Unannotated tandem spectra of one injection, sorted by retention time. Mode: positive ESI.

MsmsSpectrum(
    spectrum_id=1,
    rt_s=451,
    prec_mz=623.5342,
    msms=[(323.2554,100),(324.2592,20),(325.2622,3),(477.9899,2),(540.0054,7),(622.0286,69)]
)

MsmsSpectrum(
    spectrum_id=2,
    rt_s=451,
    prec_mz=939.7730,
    msms=[(339.2214,3),(345.2372,46),(357.2312,5),(639.4875,100),(640.4907,38),(641.4910,9)]
)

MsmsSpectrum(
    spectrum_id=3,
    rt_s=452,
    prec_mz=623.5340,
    msms=[(323.2552,65),(324.2593,14),(455.9884,2),(475.9936,2),(477.9894,3),(540.0052,11),(558.0187,3),(622.0287,100)]
)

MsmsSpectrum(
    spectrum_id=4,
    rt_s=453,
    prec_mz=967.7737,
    msms=[(253.7844,3),(321.2029,3),(345.2380,41),(346.2396,4),(379.1842,3),(403.1948,4),(631.4506,4),(639.4968,3),(661.4597,3),(662.4850,6),(665.4634,4),(666.3813,3),(667.4860,100),(668.4944,29),(669.4843,8),(965.4191,3)]
)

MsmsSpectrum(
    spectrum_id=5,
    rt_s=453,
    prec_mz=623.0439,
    msms=[(323.2556,100),(324.2596,19),(477.9921,4),(540.0054,10)]
)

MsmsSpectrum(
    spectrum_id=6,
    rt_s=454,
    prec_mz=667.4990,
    msms=[(267.0879,4),(279.2265,4),(295.1545,4),(307.1567,4),(325.1567,4),(345.2384,100),(346.2404,25),(351.2456,5),(552.3397,4)]
)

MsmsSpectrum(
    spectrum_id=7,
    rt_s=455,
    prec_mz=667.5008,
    msms=[(207.0957,7),(259.1658,6),(326.2648,6),(339.2223,6),(345.2387,100),(346.2430,31),(347.2345,11),(369.1882,6)]
)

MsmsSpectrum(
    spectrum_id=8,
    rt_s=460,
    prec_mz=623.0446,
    msms=[(289.9443,9),(331.9531,12),(351.9580,7),(373.9609,6),(391.9717,5),(393.9723,18),(413.9743,13),(415.9693,8),(455.9852,15),(475.9961,24),(477.9896,45),(539.9539,5),(540.0056,100),(541.0107,10),(558.0142,25),(559.0184,5)]
)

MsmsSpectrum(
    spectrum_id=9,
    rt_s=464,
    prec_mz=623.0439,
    msms=[(125.9894,6),(269.9345,6),(289.9426,5),(321.2408,8),(331.9482,7),(351.9603,8),(353.9533,6),(393.9681,19),(413.9805,12),(415.9749,13),(455.9895,23),(457.9872,7),(475.9980,23),(477.9895,40),(478.9888,5),(540.0065,100),(541.0101,16),(558.0163,30),(559.0209,5),(619.4415,10),(620.4377,7)]
)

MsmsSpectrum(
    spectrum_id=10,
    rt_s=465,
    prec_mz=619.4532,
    msms=[(123.0400,3),(204.9827,2),(226.9753,2),(269.9981,3),(321.2416,11),(322.2417,3),(331.9544,6),(343.2162,4),(344.2294,3),(351.9641,8),(354.9577,3),(373.9609,5),(393.9702,14),(395.9666,4),(396.9529,3),(411.9879,2),(413.9726,10),(415.9716,10),(433.9846,3),(455.9884,17),(457.9859,6),(475.9939,13),(477.9858,35),(496.0033,2),(540.0071,100),(541.0090,8),(558.0179,28),(602.0148,3)]
)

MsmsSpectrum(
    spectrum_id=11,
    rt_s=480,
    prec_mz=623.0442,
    msms=[(311.9451,6),(331.9524,10),(393.9703,24),(413.9757,10),(415.9697,11),(455.9891,16),(475.9926,20),(477.9874,37),(540.0065,100),(541.0035,8),(558.0146,26)]
)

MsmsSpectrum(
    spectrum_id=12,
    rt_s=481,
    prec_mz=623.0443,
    msms=[(125.9907,4),(274.9336,5),(331.9543,5),(351.9628,5),(393.9707,17),(413.9770,14),(414.9637,4),(415.9739,15),(455.9885,14),(457.9816,5),(475.9916,15),(477.9907,39),(540.0063,100),(541.0090,12),(558.0146,24)]
)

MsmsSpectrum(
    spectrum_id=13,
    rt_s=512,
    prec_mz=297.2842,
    msms=[(67.0549,33),(69.0696,77),(71.0840,7),(77.0368,18),(79.0537,80),(80.0576,9),(81.0697,64),(83.0488,10),(83.0851,64),(91.0541,22),(93.0693,100),(94.0732,7),(95.0853,94),(97.0638,38),(97.1012,46),(105.0688,16),(107.0849,89),(108.0892,15),(109.1011,22),(111.0794,14),(111.1156,7),(121.1004,60),(122.1043,8),(125.0958,22),(135.1156,66),(149.1320,29),(163.1487,10),(247.2410,8)]
)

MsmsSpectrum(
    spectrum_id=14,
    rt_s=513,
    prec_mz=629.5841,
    msms=[(83.0849,3),(95.0845,4),(97.1003,5),(111.0797,5),(111.1162,6),(121.1003,11),(123.1164,4),(125.1318,3),(135.1158,7),(139.1093,4),(149.1310,12),(151.1476,3),(153.1274,5),(163.1470,6),(165.1643,3),(167.1425,4),(177.1650,5),(181.1568,4),(185.1521,3),(191.1796,3),(209.1900,5),(247.2418,49),(248.2452,14),(265.2527,71),(266.2550,12),(297.2783,100),(298.2821,28),(299.2851,3)]
)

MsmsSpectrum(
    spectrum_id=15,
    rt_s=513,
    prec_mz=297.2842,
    msms=[(67.0539,47),(69.0696,87),(73.0637,7),(79.0540,67),(81.0694,73),(82.0739,7),(83.0488,23),(83.0852,63),(85.1016,7),(91.0541,38),(93.0697,100),(94.0742,12),(95.0849,80),(96.0903,8),(97.0641,52),(97.1012,45),(105.0693,14),(107.0850,76),(109.0999,36),(111.0795,27),(111.1161,15),(121.1007,63),(125.0951,11),(135.1161,47),(139.1110,9),(149.1316,20),(163.1466,15),(177.1620,8)]
)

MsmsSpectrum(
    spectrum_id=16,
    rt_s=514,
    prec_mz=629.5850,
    msms=[(83.0855,3),(95.0867,3),(97.1011,4),(110.1069,2),(111.1184,3),(112.0866,2),(121.0987,5),(123.1167,5),(125.0961,3),(135.1157,12),(137.1319,4),(139.1129,4),(149.1318,4),(163.1465,7),(165.1633,4),(167.1428,4),(177.1640,6),(185.1514,2),(191.1795,4),(227.2027,3),(241.2171,4),(247.2418,49),(248.2462,9),(265.2525,59),(266.2558,11),(297.2790,100),(298.2807,22),(299.2790,2)]
)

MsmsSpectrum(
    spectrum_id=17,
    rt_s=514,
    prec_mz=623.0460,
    msms=[(290.9269,5),(292.9262,4),(331.9553,5),(393.9691,21),(413.9735,13),(415.9694,7),(455.9854,16),(475.9928,18),(477.9892,32),(540.0055,100),(541.0067,10),(558.0197,31)]
)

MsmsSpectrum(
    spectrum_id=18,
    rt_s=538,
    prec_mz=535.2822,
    msms=[(123.0400,95),(128.9515,34),(195.0943,43),(197.0773,31),(205.0841,34),(248.1689,31),(253.1146,30),(291.1936,40),(435.2614,47),(507.2778,100),(508.2831,42),(532.3646,35),(533.2511,40),(533.3805,35)]
)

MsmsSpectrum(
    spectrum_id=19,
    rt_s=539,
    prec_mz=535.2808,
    msms=[(123.0421,19),(124.0456,17),(132.9884,17),(139.0694,17),(181.0848,37),(193.0877,21),(197.0781,16),(200.9511,15),(219.1011,19),(235.1344,23),(238.1110,14),(265.1441,17),(319.2526,13),(321.1299,20),(336.8093,15),(433.2042,19),(434.2458,19),(435.2527,51),(447.2178,18),(448.2231,16),(461.2307,21),(463.2498,16),(506.2241,28),(507.2767,100),(508.2714,18),(509.2903,14),(533.2701,15)]
)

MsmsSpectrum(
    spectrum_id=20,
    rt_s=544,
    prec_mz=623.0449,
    msms=[(289.9460,7),(331.9596,6),(352.9441,5),(393.9701,23),(413.9787,11),(415.9748,21),(455.9870,22),(457.9737,6),(475.9951,23),(477.9870,53),(478.9859,5),(540.0062,100),(541.0091,11),(558.0189,36),(559.0163,6)]
)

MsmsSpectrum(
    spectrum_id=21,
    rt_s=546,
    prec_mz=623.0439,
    msms=[(125.9895,4),(280.8920,4),(289.9400,4),(329.9580,5),(331.9535,10),(351.9536,4),(393.9705,19),(413.9757,10),(415.9724,13),(416.9710,4),(455.9899,15),(457.9999,4),(475.9944,13),(477.9896,29),(478.9795,5),(540.0058,100),(541.0073,11),(558.0173,30),(559.0205,6),(602.0092,4),(621.4253,4)]
)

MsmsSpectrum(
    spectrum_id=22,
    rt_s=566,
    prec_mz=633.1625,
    msms=[(197.0755,66),(211.0969,91),(216.9215,67),(226.9536,100),(237.1065,84),(277.1744,66),(293.1385,86),(295.1458,66),(323.1581,89),(407.1742,66),(428.2900,70)]
)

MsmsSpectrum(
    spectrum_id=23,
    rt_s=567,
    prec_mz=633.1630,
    msms=[(90.9746,67),(123.0400,100),(123.1208,49),(137.0601,38),(143.1055,34),(151.0738,32),(181.0853,51),(184.8884,53),(193.0819,57),(197.0738,49),(200.9514,33),(210.0780,37),(226.9514,85),(231.0905,42),(251.1212,40),(277.1028,33),(337.1246,39),(346.7750,35),(437.2233,33),(631.4294,34),(631.4966,39)]
)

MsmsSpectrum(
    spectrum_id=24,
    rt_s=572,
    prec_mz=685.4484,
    msms=[(158.9630,45),(164.0786,48),(179.0677,53),(193.0860,46),(196.0692,70),(211.0930,80),(216.9208,73),(223.0973,49),(226.9479,91),(227.9582,56),(251.1249,49),(253.1049,61),(267.1174,100),(275.1198,47),(309.1297,53),(311.1416,64),(351.1736,45),(369.1537,51),(683.3059,52),(683.4509,65)]
)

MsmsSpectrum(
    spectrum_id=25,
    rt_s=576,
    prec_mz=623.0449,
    msms=[(123.0435,5),(125.9929,4),(137.0553,4),(195.0961,4),(209.0764,5),(211.0907,5),(290.9247,4),(331.9588,8),(351.9615,7),(373.9624,5),(393.2146,4),(393.9661,18),(395.9685,4),(413.9758,9),(415.9731,10),(455.9896,12),(475.9910,23),(477.9889,28),(540.0061,100),(541.0064,8),(558.0162,35)]
)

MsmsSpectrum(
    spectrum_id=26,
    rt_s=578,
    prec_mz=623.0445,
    msms=[(123.0425,5),(137.0564,6),(216.9209,6),(226.9538,11),(237.1099,5),(269.9414,7),(289.9456,4),(331.9468,6),(351.9588,7),(393.9703,22),(413.9767,17),(415.9753,14),(455.9880,16),(475.9940,20),(477.9913,30),(478.9915,9),(540.0068,100),(541.0118,8),(558.0167,20)]
)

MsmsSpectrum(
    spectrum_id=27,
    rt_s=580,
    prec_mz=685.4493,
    msms=[(71.0495,29),(123.0429,100),(137.0560,36),(158.9652,30),(180.0701,35),(184.8884,41),(193.0883,29),(200.9529,41),(209.0760,71),(216.9191,98),(221.0803,33),(226.9503,34),(237.1042,36),(253.1374,36),(271.1079,29),(277.1372,49),(278.1463,40),(284.8094,32),(295.1529,42),(309.1397,33),(315.1905,28),(319.1159,30),(327.1439,31),(381.1555,37),(399.1975,36),(495.2534,32),(683.3197,38)]
)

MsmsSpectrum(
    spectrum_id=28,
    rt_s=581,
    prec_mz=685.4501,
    msms=[(123.0400,88),(125.0525,37),(179.0699,58),(181.0828,83),(195.1012,72),(197.0819,39),(200.9530,44),(211.0950,52),(216.9199,77),(226.9497,100),(236.1260,49),(251.1202,58),(267.1196,48),(269.1323,58),(295.1124,52),(323.1404,39),(342.9300,36),(381.1890,39),(384.1825,42),(409.1852,44),(683.3643,52),(683.4713,53),(683.6018,39)]
)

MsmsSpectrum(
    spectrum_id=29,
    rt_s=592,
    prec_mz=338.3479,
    msms=[(67.0541,22),(69.0697,92),(71.0856,25),(72.0450,16),(79.0539,40),(81.0695,52),(83.0851,100),(85.1013,10),(86.0597,23),(91.0542,13),(93.0695,54),(95.0849,72),(97.0640,59),(97.1006,71),(100.0753,34),(107.0848,43),(109.1013,32),(111.0803,31),(111.1161,13),(114.0899,25),(121.1007,35),(123.1158,18),(125.0962,23),(128.1073,16),(135.1160,52),(139.1106,18),(149.1303,29),(163.1470,21)]
)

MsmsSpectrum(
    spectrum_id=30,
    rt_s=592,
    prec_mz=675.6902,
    msms=[(72.0820,4),(83.0858,9),(97.1008,5),(109.1006,4),(111.0802,4),(111.1153,5),(114.0902,5),(123.0393,7),(128.1096,5),(135.1167,4),(149.1298,12),(156.1362,5),(170.1534,5),(194.1978,4),(200.9512,8),(212.2050,5),(226.9494,4),(237.1091,4),(240.2301,5),(303.3067,13),(304.3067,4),(321.3141,26),(322.3198,9),(336.9249,5),(338.3413,100),(339.1470,4),(339.3441,39),(340.3511,6)]
)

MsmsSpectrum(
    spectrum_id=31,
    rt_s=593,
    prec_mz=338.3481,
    msms=[(67.0541,15),(69.0697,73),(71.0854,21),(79.0542,30),(81.0698,50),(83.0488,14),(83.0852,100),(85.1007,13),(86.0598,24),(86.0965,10),(91.0535,14),(93.0693,45),(95.0853,60),(97.0642,47),(97.1009,65),(100.0750,36),(107.0850,45),(109.1007,39),(111.0799,42),(111.1165,13),(114.0900,26),(121.1007,48),(125.0952,15),(135.1161,43),(139.1108,15),(149.1318,23),(153.1268,13),(163.1478,11)]
)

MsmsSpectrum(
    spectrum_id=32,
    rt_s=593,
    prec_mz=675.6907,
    msms=[(81.0697,3),(83.0857,6),(85.1010,2),(95.0848,3),(97.1010,4),(109.0997,4),(111.1173,6),(114.0901,5),(121.0985,3),(125.1322,2),(128.1072,5),(135.1145,4),(139.1112,3),(149.1329,3),(153.1622,2),(163.1466,3),(184.1702,3),(200.9538,4),(227.2204,2),(240.2290,3),(254.2465,3),(268.2624,2),(303.3028,12),(304.3044,3),(321.3153,27),(322.3171,6),(338.3415,100),(339.3434,30)]
)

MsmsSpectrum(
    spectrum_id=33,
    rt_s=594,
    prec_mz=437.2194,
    msms=[(80.9468,28),(83.0606,16),(90.9771,20),(121.0604,23),(123.0404,66),(137.0596,24),(179.0690,24),(181.0859,16),(184.0027,25),(184.8874,100),(185.8898,20),(193.0822,43),(195.0973,20),(207.0980,16),(209.0786,38),(223.0934,26),(235.1289,20),(237.1093,56),(251.1253,17),(252.8743,22),(265.1060,18),(267.1193,23),(293.1397,19),(295.1483,22),(307.1503,23),(435.2011,30),(435.2336,34),(435.2805,24)]
)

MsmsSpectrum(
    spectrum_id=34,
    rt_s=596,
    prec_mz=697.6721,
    msms=[(123.0419,12),(158.9630,9),(159.0398,5),(179.1085,8),(181.0842,11),(195.0999,5),(197.0764,7),(218.9211,11),(221.1159,8),(226.9535,25),(235.1297,5),(237.1120,5),(237.1484,4),(239.1326,5),(251.0886,6),(253.1055,5),(254.1048,4),(263.1197,5),(311.1465,5),(323.1441,4),(359.1601,5),(360.3237,100),(361.3242,31),(362.3297,5),(527.2827,5),(694.4616,6),(695.3923,5),(695.5358,5)]
)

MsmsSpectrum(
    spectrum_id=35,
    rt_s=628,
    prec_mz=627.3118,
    msms=[(64.9771,10),(80.9490,15),(90.9760,26),(123.0419,56),(137.0567,28),(158.9639,36),(165.0506,11),(181.0825,21),(184.8882,12),(195.0983,20),(197.0762,13),(200.9519,27),(209.0799,17),(211.0933,12),(216.9234,44),(218.9177,15),(226.9509,100),(235.1305,18),(237.1098,28),(251.1256,12),(253.1038,18),(265.1060,11),(284.8183,9),(295.1504,11),(323.1467,12),(327.1379,13),(624.0376,24),(625.3115,33)]
)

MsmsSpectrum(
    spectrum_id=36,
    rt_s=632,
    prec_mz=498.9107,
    msms=[(90.9765,20),(104.9932,6),(123.0414,14),(137.0564,7),(158.9642,52),(164.0792,9),(181.0830,8),(182.0950,6),(184.8876,4),(195.0952,5),(197.0773,15),(209.0803,7),(223.0906,5),(226.9523,100),(235.1289,9),(237.1095,13),(249.1134,5),(252.1285,7),(252.8772,6),(253.1414,5),(295.1112,4),(295.1571,5),(309.1681,7),(367.1700,5),(369.1812,7),(497.1970,5),(497.2338,11),(497.2720,8)]
)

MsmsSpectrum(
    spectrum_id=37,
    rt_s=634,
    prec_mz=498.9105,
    msms=[(90.9766,14),(121.0609,6),(123.0419,12),(137.0547,7),(158.9629,47),(162.9969,4),(177.0862,4),(179.0653,4),(181.0830,9),(191.0338,5),(197.0761,6),(211.0907,4),(223.0925,5),(226.9506,100),(227.9581,6),(251.1263,8),(253.1055,4),(293.1407,8),(295.1509,8),(307.1559,4),(309.1649,6),(311.1433,5),(365.1583,6),(367.1745,5),(369.1846,5),(496.2321,7),(497.1991,6),(497.2397,12)]
)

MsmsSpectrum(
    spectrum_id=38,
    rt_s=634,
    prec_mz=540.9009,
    msms=[(90.9759,7),(123.0412,17),(125.0207,6),(132.9878,8),(138.0602,5),(165.0904,8),(179.0674,12),(181.0834,12),(193.0819,14),(195.0968,10),(197.0741,7),(200.9513,100),(209.1190,7),(218.9192,7),(226.9509,8),(237.1087,27),(239.0881,7),(251.1251,8),(253.1065,8),(256.2701,8),(293.1317,12),(296.1556,7),(325.1625,6),(334.1733,6),(336.9237,21),(411.1984,8),(538.2611,9),(539.2778,22)]
)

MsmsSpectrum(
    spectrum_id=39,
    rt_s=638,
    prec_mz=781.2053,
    msms=[(123.0407,37),(140.0716,20),(158.9667,27),(180.0715,21),(181.0843,31),(193.0869,41),(202.9632,20),(205.0466,28),(209.0804,23),(216.9247,54),(226.9529,100),(293.1270,20),(294.9379,31),(295.1467,25),(320.1907,22),(353.1869,26),(401.0645,22),(407.2035,19),(409.2164,19),(423.2546,20),(425.2183,20),(439.2282,26),(499.2617,19),(778.6045,20),(779.3893,37),(779.5692,20)]
)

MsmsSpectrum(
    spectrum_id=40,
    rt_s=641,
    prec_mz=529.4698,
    msms=[(90.9761,100),(111.0789,15),(123.0429,41),(132.9879,15),(137.0572,20),(158.9630,54),(179.0647,12),(179.1034,13),(181.0831,24),(184.8852,13),(190.9256,26),(193.0833,13),(195.0981,27),(200.9549,42),(205.0789,12),(209.0825,12),(215.1101,12),(223.0943,18),(226.9528,50),(241.1051,16),(257.0542,12),(265.1044,12),(279.1235,13),(280.0700,12),(527.4138,15),(527.4480,32)]
)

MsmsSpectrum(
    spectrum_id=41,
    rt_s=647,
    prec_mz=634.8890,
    msms=[(123.0414,8),(158.9640,11),(163.0426,5),(179.1031,5),(181.0812,5),(193.0845,5),(197.0781,7),(200.9541,9),(216.9191,6),(219.1307,5),(226.9507,100),(227.9603,6),(239.0891,9),(259.1324,5),(293.1336,6),(294.8583,7),(294.9382,6),(318.1801,5),(351.1768,6),(362.9275,19),(363.1807,6),(430.9142,19),(529.4243,6),(569.2921,7),(632.5359,9),(633.1566,8),(633.2966,7),(633.3369,7)]
)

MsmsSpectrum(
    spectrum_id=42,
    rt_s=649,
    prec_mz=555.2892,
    msms=[(80.9478,21),(90.9732,16),(121.0616,22),(123.0401,100),(145.0231,14),(147.0026,16),(158.9649,82),(163.0712,16),(181.0827,21),(184.8873,23),(195.0970,44),(197.0773,33),(200.9547,22),(216.9239,39),(221.1146,17),(223.0922,24),(226.9534,52),(235.1279,16),(236.0733,16),(237.1078,31),(249.1089,15),(251.1269,25),(253.1085,49),(283.1134,15),(293.1324,21),(309.1344,25),(351.1689,16),(553.2825,56)]
)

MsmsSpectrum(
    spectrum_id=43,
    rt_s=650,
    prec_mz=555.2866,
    msms=[(64.9774,13),(80.9484,15),(90.9766,18),(121.0599,14),(123.0408,100),(137.0567,37),(151.0723,12),(158.9637,50),(163.0735,26),(179.0668,21),(181.0828,25),(193.0803,14),(200.9543,16),(209.0785,23),(209.1114,12),(216.9220,67),(226.9518,84),(237.1078,41),(238.1103,17),(251.1214,20),(253.1036,17),(265.1069,25),(271.1137,15),(293.1396,14),(295.1530,23),(552.2229,14),(552.6302,16),(553.2781,36)]
)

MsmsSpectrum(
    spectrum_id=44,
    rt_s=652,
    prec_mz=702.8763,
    msms=[(90.9759,11),(123.0393,14),(137.0580,9),(158.9645,13),(163.0766,6),(175.0335,6),(181.0809,5),(193.0836,5),(195.0645,6),(195.0966,8),(200.9521,9),(207.0616,5),(226.9502,100),(227.0627,5),(250.1124,6),(253.1087,5),(253.1412,8),(286.9615,5),(294.9457,8),(311.1398,5),(362.9217,26),(430.9124,9),(443.2239,5),(606.6499,5),(699.3157,5),(699.5406,7),(699.6165,5),(700.5551,6)]
)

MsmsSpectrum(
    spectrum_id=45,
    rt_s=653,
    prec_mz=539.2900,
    msms=[(64.9771,13),(90.9761,6),(123.0400,14),(124.0476,7),(132.9875,7),(137.0563,7),(165.0522,7),(177.0875,21),(181.0809,8),(195.0984,8),(200.9522,66),(203.1054,6),(216.9226,6),(226.9499,15),(235.0916,6),(235.1308,10),(237.1042,12),(265.1407,11),(281.2923,15),(282.2798,100),(283.2803,16),(299.3058,13),(311.1403,6),(339.1374,8),(365.2114,6),(395.1672,6),(537.2558,13),(539.2919,9)]
)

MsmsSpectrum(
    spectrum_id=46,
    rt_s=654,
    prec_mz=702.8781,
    msms=[(90.9775,4),(123.0406,5),(137.0550,7),(158.9626,13),(179.1037,7),(200.9523,12),(207.1024,5),(216.9283,5),(226.9521,100),(227.9519,4),(237.1059,6),(243.9439,8),(253.1022,5),(298.9722,5),(311.1472,9),(337.1605,4),(362.9243,17),(369.1921,5),(405.2452,4),(430.9146,5),(431.3804,6),(495.2538,4),(531.4654,5),(642.5546,5),(643.5640,6),(699.4799,4),(699.5955,4),(700.5605,5)]
)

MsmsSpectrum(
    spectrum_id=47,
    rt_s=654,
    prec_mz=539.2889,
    msms=[(64.9785,6),(90.9759,9),(123.0407,23),(132.9866,8),(137.0551,11),(158.9603,6),(165.0526,7),(181.0822,10),(183.0635,6),(193.0829,12),(195.0956,8),(197.0754,6),(200.9526,90),(237.1098,17),(249.1064,9),(251.0870,7),(281.1373,7),(281.2910,12),(282.2794,100),(283.2883,11),(293.1389,9),(295.1468,12),(299.3040,17),(309.1290,9),(318.7875,8),(363.1801,7),(467.2295,6),(537.2513,11)]
)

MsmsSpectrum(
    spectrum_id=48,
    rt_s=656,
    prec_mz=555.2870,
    msms=[(90.9746,42),(121.0609,43),(123.0416,30),(137.0572,19),(158.9631,16),(159.9673,22),(165.0530,14),(177.0841,26),(179.0677,35),(197.0794,18),(209.0759,17),(211.0867,15),(216.9220,79),(218.9180,27),(226.9520,100),(235.0961,22),(237.0698,17),(237.1094,27),(253.1035,22),(279.1578,17),(283.1169,16),(293.1360,23),(295.1561,25),(309.1312,16),(311.1419,20),(552.6403,16),(553.2941,15),(555.2820,17)]
)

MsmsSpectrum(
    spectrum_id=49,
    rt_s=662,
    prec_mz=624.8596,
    msms=[(80.9471,3),(90.9776,4),(137.0568,2),(158.9622,4),(197.0779,2),(200.9515,3),(216.9214,6),(218.9220,3),(226.9530,13),(227.9541,3),(311.1458,3),(331.9459,3),(351.1794,2),(351.9633,2),(352.8968,2),(455.9854,2),(477.9865,7),(540.0082,9),(558.0189,2),(622.0292,100),(623.0301,17)]
)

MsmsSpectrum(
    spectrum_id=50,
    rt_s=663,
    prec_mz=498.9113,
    msms=[(90.9761,30),(123.0417,18),(124.0480,4),(137.0588,8),(158.9633,56),(169.0442,3),(177.0851,5),(179.0694,6),(193.0796,5),(197.0780,4),(209.0794,5),(221.1126,5),(226.9510,100),(237.1117,15),(251.1286,4),(252.8789,5),(293.1364,5),(295.1502,10),(296.9994,3),(307.1587,4),(309.1729,5),(320.8615,5),(351.1821,4),(362.9250,6),(367.1696,7),(423.1950,3),(425.2152,3),(497.2332,9)]
)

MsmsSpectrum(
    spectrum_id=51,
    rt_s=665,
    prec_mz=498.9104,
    msms=[(90.9765,12),(123.0360,2),(124.0494,3),(137.0589,3),(158.9639,27),(179.0722,2),(181.0830,4),(195.1003,4),(197.0805,4),(225.0741,2),(226.9513,100),(227.9533,3),(237.1125,3),(253.1010,5),(253.1366,2),(267.1163,3),(295.1505,4),(309.1377,2),(353.1900,3),(367.1754,6),(411.1992,2),(496.2494,3),(497.2289,8),(497.2697,6)]
)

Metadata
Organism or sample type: Homo sapiens
Instrument: maXis
Clinical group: healthy
Material: feces
Study: IBD 200 Human Fecal and Serum Samples 020520
Tags: human, fecal, IBD
